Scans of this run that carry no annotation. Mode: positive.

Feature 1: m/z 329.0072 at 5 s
strong (>30%): 59.0616 98.9837 174.9919 176.9928 207.1008 207.1518 207.1856 252.9940 270.1474 329.0109
medium (5-30%): 128.9534 138.0636 148.1195 151.0367 164.0306 165.0617 176.9799 187.1095 207.1167 207.1349 229.1133 247.0078 250.9978 253.0072 271.1912 312.2509
weak (<5%): 151.0202

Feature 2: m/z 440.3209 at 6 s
strong (>30%): 331.2097 335.1257
medium (5-30%): 87.0471 149.0239 150.0260 314.1401 329.1611 329.1879 335.1778 335.2193 347.2447 423.2488
weak (<5%): 59.0497 59.0620 71.0884 101.0598 115.0712 173.1117 175.1287 203.1222 203.1319 206.0890 231.1506 233.1723 252.9918 261.1722 289.2027 313.1395 329.0074 329.2118 331.0247 331.2453 334.0721 335.2841 387.2672 405.2828

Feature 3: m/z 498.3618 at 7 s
strong (>30%): 331.2097 335.1272 440.2997
medium (5-30%): 87.0433 173.1195 175.1319 198.9901 203.1242 231.1517 314.1517 329.2009 335.1880 335.2169 440.3317 498.3638
weak (<5%): 59.0513 101.0586 115.0732 145.0836 191.1243 206.0891 217.1384 233.1736 261.1742 263.9500 275.1792 311.1234 329.1685 331.0113 332.1645 347.2557 395.2742 405.2892 423.2491 423.2690 423.2945

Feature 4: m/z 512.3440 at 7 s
strong (>30%): 327.2003 335.1253 440.2915 440.3235 498.3379 512.3433
medium (5-30%): 101.0595 133.0862 177.1120 203.1244 217.1451 329.2008 331.2099 347.2435 405.2809 423.2473 423.2663 495.3951 498.2203 498.3695
weak (<5%): 59.0636 87.0470 89.0596 159.0677 159.0981 173.1214 184.0721 231.1627 283.1741 301.1542 331.1285 335.2051 408.9902 440.2274 495.2841 495.3765

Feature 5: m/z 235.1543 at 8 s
strong (>30%): 235.1573
medium (5-30%): 57.0693 179.0977
weak (<5%): 59.0466 59.0615 101.0526 123.0392 140.0730 147.0636 148.1146 152.0238 156.0667 174.0709 218.1091

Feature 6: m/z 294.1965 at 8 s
strong (>30%): 161.0947 235.1715
medium (5-30%): 59.0511 87.0462 115.0752 133.0996 179.1054 203.1060 221.1183 238.1371 277.1779
weak (<5%): 57.0724 89.0612 101.0588 133.0810 137.0587 139.1108 147.0838 149.9736 150.9786 151.0593 151.1035 152.1158 157.0433 163.0743 165.0544 167.0761 174.0824 175.1147 217.1956 218.0997 218.1128 233.1626 235.0814 235.1063 235.1211

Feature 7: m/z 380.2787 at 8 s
strong (>30%): 102.1277 337.2154
medium (5-30%): 149.0239 161.0949 195.1198 221.1198 235.1677 251.0415 252.9627 277.1818 279.0950 294.1232 294.1806 294.2027 337.1059 337.1258 337.1498 338.9692 363.3098
weak (<5%): 60.0834 133.0867 179.1040 203.1024 203.1083 219.0606 238.1463 251.0908 277.1951 277.2281 279.1351 279.1620 295.2196 337.2495 337.2729 356.9834 363.2267

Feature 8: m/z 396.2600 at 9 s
strong (>30%): 337.2164 380.2651 396.2569
medium (5-30%): 59.0500 101.0584 115.0775 131.0725 149.0218 161.0935 175.1334 179.1137 195.1233 203.1058 221.1182 235.1755 251.0481 277.1674 279.0859 292.9840 294.1853 313.2106 331.2135 337.1076 337.1405 337.2491 337.2745 361.2388 379.2450 380.1942 380.2165 380.3297
weak (<5%): 118.1210 177.1005 251.0801 338.9591 379.2185

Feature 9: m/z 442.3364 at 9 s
strong (>30%): 175.1318 396.2578 425.3091 442.3379
medium (5-30%): 59.0537 117.0905 233.1778 235.1696 251.0442 279.0946 291.2205 294.1801 294.2213 337.1333 337.2117 351.2324 363.3158 379.2345 380.1960 380.2531 380.2729 396.1779 396.2199 396.2950
weak (<5%): 102.1275 173.1219 187.0930 195.1196 203.1395 251.1832 309.2243 313.2101 337.0935 337.1546 337.1957 396.3169

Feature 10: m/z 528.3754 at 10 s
strong (>30%): 396.2679 425.3109 442.3386 528.3804
medium (5-30%): 175.1318 203.1267 233.1746 235.1738 251.1925 309.2317 337.1330 337.2093 337.2320 351.2317 380.2606 380.2888 442.2814 511.3503
weak (<5%): 59.0500 59.0571 87.0446 117.0944 159.0660 250.1794 261.1663 294.2142 301.1432 327.2791 363.3316 379.2191 380.3322 396.2132 396.3008 407.2516 442.2147 442.2581

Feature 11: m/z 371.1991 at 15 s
strong (>30%): 59.0624 371.2016
medium (5-30%): 147.0633 158.0123 176.0240 177.0062 177.0419 195.0174 195.0526
weak (<5%): 88.1110 111.0452 123.0791 128.9524 129.0550 139.9997 159.0362 176.9748 181.0297 184.9656 200.0540 200.0967 200.1321 218.0315 218.0656 219.0535 241.1753 255.1561 259.1845 268.9761 284.9922 289.1721 320.1718 354.3159 354.3767 354.3925 355.2121

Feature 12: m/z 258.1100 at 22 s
strong (>30%): 104.1018 124.9933 184.0632
medium (5-30%): 60.0795 86.0928 240.0428
weak (<5%): 71.0700 98.9796 180.0227 199.0245 240.0814 241.1288

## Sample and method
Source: Mus musculus
Material: retinal tissue
Genotype: ABCA1/ABCG1 double knockout, RPE specific (Tyrosinase Cre)
Time: 1 year old
Sex: female
Method: QTOF positive mode
Title: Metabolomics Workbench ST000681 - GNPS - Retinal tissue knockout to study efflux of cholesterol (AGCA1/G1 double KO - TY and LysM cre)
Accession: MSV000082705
